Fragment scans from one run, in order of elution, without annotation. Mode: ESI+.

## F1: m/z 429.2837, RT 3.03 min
101.057	4
155.070	4
165.095	4
173.142	4
191.063	3
226.953	11
237.023	3
294.951	4
313.136	4
317.176	3
324.329	20
377.305	4
387.233	12
388.250	4
409.340	5
427.309	5
427.396	4
429.281	100

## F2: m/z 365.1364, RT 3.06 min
80.944	3
117.090	3
134.127	3
157.125	6
166.990	4
191.064	3
211.209	3
215.170	3
219.098	3
226.952	8
296.995	3
304.157	3
307.147	3
309.207	3
349.268	4
350.258	3
363.291	11
365.136	100

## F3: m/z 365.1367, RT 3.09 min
81.068	3
90.979	3
101.060	3
117.091	3
137.058	4
157.144	4
192.943	2
195.104	3
226.951	7
230.094	2
234.949	3
251.056	3
279.119	3
310.249	3
327.196	3
349.255	11
363.235	2
365.135	100

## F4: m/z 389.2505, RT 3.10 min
82.944	5
90.976	6
101.061	4
120.984	4
169.081	5
190.922	6
227.025	6
232.941	7
253.149	4
259.089	5
272.158	5
301.302	4
302.985	5
327.141	4
345.240	4
371.165	4
387.238	11
389.251	100

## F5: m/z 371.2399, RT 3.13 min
107.045	3
107.964	4
109.078	3
123.072	4
137.057	5
138.062	4
141.127	4
157.085	4
168.034	4
227.044	3
229.115	3
333.303	4
352.236	4
355.277	3
369.207	5
369.230	4
369.291	9
371.242	100

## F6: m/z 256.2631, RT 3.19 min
102.089	3
111.081	3
116.971	3
117.089	3
172.144	3
173.973	2
178.987	3
184.985	2
197.127	2
199.105	3
219.213	5
221.184	2
238.194	3
239.203	4
240.166	3
241.216	2
254.186	2
256.264	100

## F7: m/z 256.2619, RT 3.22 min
107.081	9
116.109	9
135.123	9
167.142	8
168.036	8
173.117	5
186.993	8
194.191	7
219.062	5
219.216	9
221.194	7
238.150	5
239.146	4
256.263	100

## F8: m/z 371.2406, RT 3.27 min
80.953	4
90.978	3
125.130	3
144.107	3
148.934	3
233.148	3
268.267	4
303.123	4
303.900	3
305.244	4
329.186	6
335.291	3
353.271	4
355.294	4
369.146	6
369.210	4
369.309	8
371.242	100

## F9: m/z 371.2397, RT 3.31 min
155.071	3
161.016	3
211.057	3
213.114	3
216.920	5
218.926	3
241.153	3
255.120	3
265.013	3
274.141	4
281.257	4
302.988	3
310.329	4
313.206	4
369.184	4
369.295	27
369.430	3
371.239	100

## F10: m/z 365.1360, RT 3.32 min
113.064	3
151.101	7
157.121	4
162.995	3
175.132	3
195.112	4
226.951	6
249.115	3
252.028	2
279.877	3
345.202	3
347.152	2
347.320	3
348.335	3
349.264	10
363.173	8
363.285	2
365.136	100

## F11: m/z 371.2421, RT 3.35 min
90.978	3
131.081	4
153.088	4
158.963	5
200.861	3
222.002	3
226.951	4
268.255	3
277.063	3
287.026	3
301.209	3
316.084	4
336.321	3
356.284	3
369.177	3
369.222	9
369.282	9
371.242	100

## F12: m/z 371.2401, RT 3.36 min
120.984	4
137.054	4
157.094	5
195.060	3
216.932	6
221.111	3
229.080	3
237.224	3
284.822	4
302.148	3
324.810	3
329.197	6
353.241	3
355.187	4
356.285	3
369.227	3
369.298	16
371.238	100

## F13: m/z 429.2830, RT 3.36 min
125.018	4
207.053	3
216.922	5
216.950	4
226.948	12
231.051	5
271.128	3
283.016	4
283.105	3
283.257	4
343.159	4
346.243	3
367.186	3
382.257	3
387.236	3
427.254	4
427.301	8
429.283	100

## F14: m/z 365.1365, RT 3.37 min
90.976	5
99.086	5
110.068	6
117.090	4
157.118	5
158.959	5
192.070	4
198.078	4
205.082	4
226.952	7
237.110	6
241.101	4
261.105	5
296.994	4
328.271	5
349.251	5
350.257	4
365.135	100

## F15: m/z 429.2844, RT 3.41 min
123.021	4
147.020	3
165.085	3
216.921	3
226.958	8
249.126	3
306.221	4
324.330	8
333.243	3
349.205	4
367.012	3
387.234	8
388.237	3
398.959	3
415.207	4
427.274	11
427.332	11
429.282	100

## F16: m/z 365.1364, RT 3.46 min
90.980	4
99.114	4
108.991	5
133.083	3
135.102	3
169.128	4
206.894	3
226.946	5
227.953	4
248.142	3
249.100	3
253.040	4
316.925	3
318.918	3
329.203	3
349.266	13
363.154	3
365.137	100

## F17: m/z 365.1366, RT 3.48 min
111.081	3
117.089	5
133.086	3
149.022	11
150.024	3
157.119	3
173.017	3
215.130	4
226.954	4
247.134	3
247.219	3
259.062	3
282.009	3
306.285	3
307.150	3
349.261	6
349.321	4
365.134	100

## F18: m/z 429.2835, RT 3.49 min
90.978	3
115.075	5
182.975	4
210.090	4
226.954	10
226.996	3
230.086	5
302.995	3
324.333	6
325.340	4
342.010	3
387.238	8
388.249	3
415.245	4
427.244	3
427.307	5
427.382	4
429.281	100

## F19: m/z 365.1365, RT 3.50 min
90.978	5
99.118	17
121.029	4
132.986	3
149.022	17
150.032	4
161.016	4
195.957	4
219.062	4
233.165	4
284.294	4
319.285	3
340.151	4
347.329	4
349.262	7
350.211	4
363.247	6
365.135	100

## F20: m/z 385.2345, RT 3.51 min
109.064	10
117.093	15
165.128	8
175.130	12
190.922	8
216.932	10
241.142	6
255.117	9
298.882	6
349.205	7
367.193	8
367.276	23
368.267	9
383.171	16
383.253	9
383.300	8
383.335	13
385.236	100

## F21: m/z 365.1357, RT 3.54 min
90.976	9
99.114	4
123.049	5
149.032	5
167.031	8
179.874	4
216.177	6
221.022	4
226.954	6
275.154	5
279.891	4
289.173	5
298.928	4
299.120	4
306.150	5
349.254	13
363.193	5
365.136	100

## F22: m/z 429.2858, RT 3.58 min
101.060	5
148.069	4
157.122	4
158.968	5
184.889	6
209.097	6
226.920	3
226.950	16
243.129	4
282.290	5
293.167	7
294.934	4
300.162	4
345.154	4
363.243	4
387.231	7
411.213	4
429.281	100

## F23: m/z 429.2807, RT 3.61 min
104.006	3
132.990	4
155.072	3
158.962	4
163.151	2
217.079	3
224.108	5
226.952	18
271.154	3
275.226	2
283.841	3
291.158	3
292.951	3
305.161	3
387.232	5
427.259	7
427.390	3
429.281	100

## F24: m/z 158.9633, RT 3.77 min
90.976	100
91.013	6
91.981	6
113.094	8
135.969	6

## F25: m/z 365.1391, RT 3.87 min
80.947	4
97.062	5
142.939	5
157.123	9
158.963	7
195.971	4
208.892	5
209.114	5
226.954	12
233.141	6
249.109	5
253.883	4
281.175	4
347.183	5
349.261	5
363.212	5
363.251	4
365.137	100

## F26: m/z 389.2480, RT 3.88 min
107.966	3
113.129	3
147.064	2
149.024	18
150.026	3
167.031	3
184.884	5
193.090	3
202.921	2
211.114	3
241.976	2
251.987	2
270.976	2
306.903	2
320.897	2
353.223	3
387.237	10
389.250	100

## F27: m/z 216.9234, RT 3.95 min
80.946	70
90.977	100
148.938	65
158.152	39
171.137	42
181.088	33
197.929	14
215.127	23
216.925	49

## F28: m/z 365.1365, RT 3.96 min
80.946	5
90.976	10
135.127	7
137.091	4
157.120	4
158.970	5
206.898	5
209.082	4
210.046	4
223.093	4
226.960	7
243.094	4
327.026	4
345.222	4
347.149	4
349.243	6
363.160	4
365.137	100

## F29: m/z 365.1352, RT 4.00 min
90.975	5
107.967	4
142.102	6
157.119	7
158.959	7
161.027	5
175.133	11
185.885	4
211.090	4
230.984	5
252.866	4
273.958	5
296.025	4
296.859	5
349.256	25
350.277	5
363.210	4
365.138	100

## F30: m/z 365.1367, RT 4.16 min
157.127	5
158.964	6
167.012	3
175.138	5
211.099	3
224.098	3
226.951	9
251.082	3
265.141	3
276.859	3
282.894	3
296.867	4
298.971	3
349.256	13
350.264	4
363.170	7
363.224	6
365.137	100

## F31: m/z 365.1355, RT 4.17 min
99.085	5
111.080	7
126.975	9
135.004	6
183.098	5
195.123	5
196.023	8
206.897	6
230.982	6
247.098	5
251.181	5
281.840	7
305.133	6
317.166	5
347.208	6
349.264	5
363.191	5
365.137	100

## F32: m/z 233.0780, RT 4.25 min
80.952	8
107.929	9
123.836	7
160.100	8
169.047	6
169.118	9
175.926	9
177.050	12
185.090	12
217.167	12
217.214	4
233.081	100

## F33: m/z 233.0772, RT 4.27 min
90.976	9
107.967	13
113.961	5
150.934	8
155.054	7
155.076	12
167.010	6
171.064	7
172.146	6
174.911	8
175.032	6
175.110	6
175.951	6
185.963	11
192.125	5
217.108	6
229.855	7
233.076	100

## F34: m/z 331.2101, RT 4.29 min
125.096	3
135.118	7
149.060	100
150.060	6
153.054	3
183.134	3
191.108	3
201.992	4
209.115	4
235.130	3
242.863	3
273.163	3
275.167	3
283.027	3
287.082	3
315.123	5
329.196	9
331.208	86

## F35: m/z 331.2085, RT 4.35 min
82.946	3
105.034	6
132.986	4
136.958	3
140.069	3
149.058	53
150.061	8
181.949	3
211.057	3
224.894	4
231.030	3
250.932	2
253.999	2
276.901	2
313.178	3
323.866	2
329.195	14
331.208	100

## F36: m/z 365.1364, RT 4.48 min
99.080	5
101.056	3
117.090	3
125.019	3
162.010	3
173.125	3
175.134	9
213.966	3
218.892	4
229.084	3
251.147	3
258.895	3
307.199	3
322.934	3
346.970	3
349.259	5
363.007	4
365.136	100

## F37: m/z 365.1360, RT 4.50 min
99.082	3
117.094	4
123.090	3
143.111	3
151.097	3
157.121	13
158.130	3
161.063	3
175.135	5
181.080	4
197.114	3
203.023	4
208.056	3
215.160	4
279.091	4
327.031	4
349.256	9
365.135	100

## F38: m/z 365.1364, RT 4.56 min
117.087	4
157.123	3
168.066	4
195.025	3
210.029	4
215.158	4
255.048	4
262.925	3
280.912	4
280.945	4
285.990	4
298.862	4
313.196	3
349.259	21
351.248	4
363.206	5
363.260	4
365.136	100

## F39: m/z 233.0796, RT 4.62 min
105.032	6
151.936	6
155.006	7
161.012	5
165.989	5
173.082	7
178.994	4
181.099	8
192.946	6
197.116	5
203.947	9
215.019	14
216.965	6
217.103	7
233.078	100

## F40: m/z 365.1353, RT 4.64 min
157.121	5
167.069	5
175.135	12
219.070	8
243.098	5
247.080	10
252.855	7
298.949	6
299.939	6
305.097	5
307.032	5
323.859	5
324.916	5
326.960	5
337.004	5
349.256	17
363.292	5
365.134	100

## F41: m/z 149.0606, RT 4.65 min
87.044	7
89.939	9
105.040	5
107.954	5
113.964	7
115.030	10
130.965	15
131.931	3
131.974	17
132.051	6
134.011	11
149.058	100

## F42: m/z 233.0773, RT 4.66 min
105.034	5
162.006	9
173.060	6
183.018	8
189.117	6
190.982	8
191.020	7
213.924	6
216.013	8
217.110	21
223.003	5
233.077	100

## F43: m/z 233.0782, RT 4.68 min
75.042	2
124.992	4
155.069	3
169.080	2
173.088	3
175.960	3
179.976	2
183.912	4
190.999	3
191.021	3
192.969	2
196.115	4
196.905	3
215.061	2
215.131	4
217.107	13
217.141	2
233.078	100

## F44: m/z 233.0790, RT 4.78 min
101.057	4
106.036	7
117.050	4
123.083	4
151.075	6
166.097	4
167.944	2
184.931	4
205.012	4
208.963	3
213.923	9
215.062	9
216.021	3
217.110	11
217.237	3
231.263	3
233.080	100

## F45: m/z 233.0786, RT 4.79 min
81.066	3
102.100	4
114.103	3
159.096	4
173.078	4
195.915	2
196.030	3
197.114	9
199.145	3
209.892	4
213.921	4
215.086	4
215.120	2
215.198	3
217.107	16
218.111	6
229.206	2
233.076	100

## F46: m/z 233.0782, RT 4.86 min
101.071	6
144.956	3
155.067	3
164.935	2
173.082	11
197.117	2
208.972	2
209.005	4
209.026	4
214.186	4
217.106	16
217.143	9
219.929	2
233.079	100

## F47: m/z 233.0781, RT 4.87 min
101.056	3
109.106	3
139.036	3
144.114	3
153.090	3
155.066	4
171.136	1
177.989	3
193.081	2
205.051	3
214.038	1
215.121	3
217.109	24
217.147	15
217.200	1
223.979	3
233.078	100

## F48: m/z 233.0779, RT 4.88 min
99.042	3
101.058	6
151.080	3
156.972	6
179.109	4
183.911	5
185.931	2
187.107	4
208.964	4
209.110	3
213.922	2
213.963	3
215.134	3
217.110	13
217.136	5
219.009	3
224.055	3
233.079	100

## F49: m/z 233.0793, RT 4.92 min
105.033	7
111.047	4
119.045	3
155.000	3
155.069	7
173.086	5
177.020	3
185.956	6
206.066	4
208.014	3
209.943	5
213.965	4
215.128	3
217.107	31
217.144	3
218.145	4
230.985	5
233.079	100

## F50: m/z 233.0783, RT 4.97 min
105.039	3
107.045	3
111.041	4
129.981	4
130.987	3
187.158	3
189.101	4
195.967	4
198.085	2
198.995	2
199.098	3
217.106	13
217.139	3
233.079	100

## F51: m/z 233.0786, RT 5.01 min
129.058	5
129.119	4
136.953	6
137.060	4
143.109	6
147.076	5
173.082	9
185.898	3
195.057	5
195.912	4
195.974	4
197.115	5
215.020	5
217.045	4
217.104	17
233.078	100

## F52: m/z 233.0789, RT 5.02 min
101.060	4
105.035	6
149.130	5
153.087	4
167.968	3
171.134	6
173.035	5
173.083	7
175.992	5
199.142	3
200.101	2
201.994	6
205.130	2
213.919	4
215.106	3
217.106	32
217.147	9
233.077	100

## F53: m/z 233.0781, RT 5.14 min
99.975	1
111.116	4
113.963	4
129.959	3
151.077	3
152.021	3
173.125	3
183.938	3
197.116	3
214.041	2
214.994	3
215.077	4
216.129	3
217.026	2
217.108	13
217.143	2
218.109	4
233.079	100

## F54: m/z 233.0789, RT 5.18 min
99.068	3
137.135	6
155.112	6
157.114	5
173.084	8
173.111	3
175.120	6
177.068	5
188.982	4
192.947	2
199.095	3
213.960	6
217.109	15
217.141	7
233.079	100

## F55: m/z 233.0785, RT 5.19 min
93.067	3
101.052	3
101.065	5
105.031	3
151.077	3
153.100	4
173.076	6
175.106	2
200.135	4
204.948	3
213.925	4
215.056	3
215.175	2
217.110	16
219.813	4
219.930	4
222.100	3
233.079	100

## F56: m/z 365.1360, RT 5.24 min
88.046	7
99.083	4
101.059	8
115.074	7
121.107	6
173.118	6
215.219	5
231.191	4
240.027	4
265.142	4
305.001	5
307.959	7
329.056	5
347.008	5
349.258	16
350.298	5
363.270	4
365.134	100

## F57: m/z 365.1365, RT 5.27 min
97.066	6
115.072	6
157.125	5
175.096	5
175.145	6
181.081	5
222.111	6
250.115	5
251.127	8
261.081	6
273.216	5
278.144	5
337.227	5
343.103	7
349.260	11
349.290	8
351.232	7
365.135	100

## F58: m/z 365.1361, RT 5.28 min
115.075	8
115.107	6
121.061	8
157.123	18
215.019	6
215.158	7
223.134	5
233.173	8
238.955	6
299.689	3
313.938	2
327.131	3
329.959	5
349.250	5
363.180	9
363.249	5
365.136	100

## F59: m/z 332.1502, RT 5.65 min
105.033	4
149.060	100
149.088	4
150.063	10
151.064	2
315.124	2

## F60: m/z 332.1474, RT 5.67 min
85.099	2
105.035	8
107.069	2
149.060	100
150.062	14
176.077	2
315.121	6

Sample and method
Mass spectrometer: maXis
Study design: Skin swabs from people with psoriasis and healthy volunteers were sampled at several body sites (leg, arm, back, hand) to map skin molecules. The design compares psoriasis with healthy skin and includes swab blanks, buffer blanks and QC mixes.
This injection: run type: blank
Title: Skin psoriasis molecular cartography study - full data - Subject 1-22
